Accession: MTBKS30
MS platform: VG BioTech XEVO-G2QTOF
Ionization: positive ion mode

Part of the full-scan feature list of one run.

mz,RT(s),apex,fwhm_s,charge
335.200,511,1.4e2,3,-
101.071,512,1.6e2,2,-
190.955,512,1.5e2,3,-
279.237,512,3.1e2,1,-
186.978,512,2.4e2,4,-
114.015,512,1.6e2,2,-
335.192,512,1.9e2,3,-
251.203,512,2.2e2,1,-
355.099,513,1.8e2,1,-
195.994,513,1.8e2,4,-
188.960,513,1.8e2,2,-
131.535,513,1.5e2,2,-
295.235,513,1.5e2,1,-
518.334,513,1.7e2,1,-
213.191,513,1.4e2,2,-
165.984,513,1.6e2,3,-
158.004,514,2.3e2,2,-
199.170,514,2.0e2,1,-
171.146,514,1.5e2,2,-
102.034,514,1.3e2,3,-
112.517,514,3.0e2,6,-
251.194,514,1.6e2,2,-
329.247,514,1.4e2,2,-
91.504,514,2.4e2,2,-
114.019,514,1.6e2,1,-
153.128,515,2.2e2,4,-
147.932,515,2.1e2,1,-
171.150,515,1.3e2,5,-
140.995,515,1.9e2,5,-
449.099,516,1.5e2,1,-
121.066,516,1.6e2,3,-
143.957,516,1.4e2,3,-
110.019,517,1.8e2,5,-
190.959,518,2.0e2,4,-
167.999,518,1.4e2,3,-
163.040,519,4.0e2,6,-
158.960,519,3.5e2,4,-
156.992,519,2.2e2,3,-
130.049,519,2.2e2,3,-
160.096,519,1.6e2,4,-
141.981,519,2.5e2,2,-
195.995,519,1.5e2,2,-
297.243,519,3.3e2,2,-
158.000,519,1.9e2,1,-
182.961,519,1.9e2,2,-
171.154,519,1.5e2,1,-
284.908,519,1.4e2,4,-
147.931,519,2.2e2,5,-
165.984,519,1.5e2,1,-
115.963,519,1.4e2,4,-
153.127,520,2.4e2,2,-
284.912,520,1.4e2,2,-
141.988,520,1.6e2,1,-
186.985,520,2.7e2,6,-
109.522,520,1.5e2,1,-
163.037,521,3.9e2,4,-
130.049,521,2.1e2,2,-
91.506,521,2.1e2,2,-
174.956,521,1.3e2,5,-
112.518,521,3.2e2,6,-
90.510,521,2.5e2,2,-
281.240,521,1.5e2,1,-
158.963,522,2.0e2,3,-
251.201,522,1.4e2,2,-
297.233,522,1.4e2,1,-
449.098,522,1.3e2,2,-
140.998,522,2.0e2,5,-
149.930,522,1.9e2,12,-
195.993,522,1.5e2,2,-
147.929,522,1.2e2,3,-
163.041,523,3.4e2,3,-
148.061,523,2.6e2,3,-
190.956,523,2.5e2,3,-
130.047,523,1.5e2,2,-
335.195,523,1.4e2,4,-
147.932,523,1.4e2,3,-
355.100,524,1.7e2,3,-
335.200,524,1.6e2,2,-
158.000,524,2.7e2,1,-
156.988,524,2.7e2,1,-
112.523,524,1.7e2,1,-
186.977,525,2.5e2,1,-
114.015,525,1.4e2,3,-
163.038,525,4.2e2,5,1
140.994,525,2.1e2,1,-
223.984,525,1.6e2,4,-
279.229,525,3.1e2,3,-
182.964,525,1.3e2,4,-
449.108,526,2.3e2,4,-
158.985,526,1.2e2,2,-
140.997,526,2.1e2,4,-
91.504,526,2.1e2,6,-
281.240,526,1.7e2,1,-
113.016,526,3.1e2,6,-
199.170,526,1.6e2,2,-
181.159,527,1.3e2,4,-
223.987,527,1.5e2,3,-
101.070,527,1.3e2,4,-
171.145,527,1.2e2,5,-
147.931,529,2.0e2,3,-
130.046,529,1.9e2,5,-
148.057,529,1.7e2,6,-
151.040,529,1.3e2,2,-
141.982,529,2.8e2,9,-
169.975,529,1.7e2,4,-
158.004,530,1.6e2,4,-
153.125,530,1.4e2,6,-
130.051,530,1.8e2,6,-
253.217,530,1.2e2,1,-
279.236,530,3.0e2,1,-
158.962,530,2.8e2,3,-
188.958,530,1.8e2,2,-
251.137,530,1.5e2,1,-
190.957,531,2.0e2,5,-
102.127,531,1.6e2,1,-
223.992,531,2.5e2,2,-
131.532,531,1.9e2,3,-
121.063,531,1.5e2,2,-
91.505,531,2.3e2,1,-
449.109,532,2.9e2,2,-
297.241,532,2.3e2,2,-
156.991,532,2.0e2,2,-
140.992,532,1.6e2,7,-
180.010,532,1.4e2,2,-
101.072,532,1.4e2,2,-
141.985,533,1.9e2,2,-
149.928,533,1.8e2,2,-
227.201,533,1.5e2,3,-
140.997,533,1.9e2,2,-
335.198,533,1.2e2,2,-
111.518,534,2.6e2,2,-
112.521,534,2.4e2,5,-
91.501,534,1.8e2,2,-
94.044,534,1.7e2,1,-
171.150,534,1.5e2,3,-
158.961,535,2.2e2,2,-
148.062,535,2.1e2,1,-
153.128,535,1.4e2,3,-
91.503,535,2.0e2,4,-
195.993,535,2.0e2,8,-
132.530,535,2.0e2,1,-
221.974,535,1.5e2,2,-
279.229,535,2.3e2,2,-
148.058,535,1.7e2,2,-
188.955,535,2.8e2,1,-
141.983,535,2.1e2,1,-
279.233,536,3.0e2,4,-
131.532,536,1.5e2,1,-
165.983,536,1.4e2,4,-
85.076,536,1.4e2,5,-
256.915,536,1.7e2,3,-
101.070,536,1.5e2,3,-
158.960,536,2.4e2,7,-
171.145,537,1.7e2,1,-
190.958,537,2.1e2,5,-
142.994,537,1.3e2,3,-
112.521,538,3.5e2,2,-
449.106,538,1.8e2,3,-
158.001,538,1.7e2,3,-
106.086,538,1.2e2,6,-
141.983,539,2.9e2,4,-
156.991,539,2.8e2,3,-
94.045,539,1.8e2,3,-
115.966,539,1.6e2,3,-
213.182,539,1.3e2,3,-
90.510,539,3.3e2,4,-
297.242,539,2.9e2,7,-
140.996,539,2.6e2,4,-
111.519,540,4.7e2,3,-
279.228,540,3.3e2,2,-
335.198,540,1.4e2,1,-
158.962,540,3.0e2,6,-
182.959,540,1.6e2,1,-
147.928,540,1.6e2,1,-
148.060,540,1.6e2,1,-
171.147,540,1.5e2,4,-
137.963,540,1.4e2,1,-
114.016,541,1.6e2,1,-
178.988,541,1.3e2,3,-
188.959,541,3.5e2,1,-
131.532,541,2.1e2,5,-
147.931,541,1.6e2,1,-
112.518,541,3.4e2,3,-
143.957,541,1.4e2,2,-
223.986,542,2.4e2,3,-
163.041,542,3.6e2,3,-
110.020,542,1.8e2,1,-
251.140,542,1.5e2,1,-
188.956,542,2.2e2,2,-
190.954,543,1.4e2,3,-
160.099,543,1.3e2,6,-
131.534,543,3.1e2,4,-
94.045,543,1.8e2,2,-
284.913,543,1.3e2,5,-
115.964,544,1.7e2,3,-
143.960,544,1.4e2,2,-
153.123,544,1.4e2,2,-
141.986,544,3.2e2,2,-
151.036,544,2.3e2,2,-
130.048,544,1.9e2,2,-
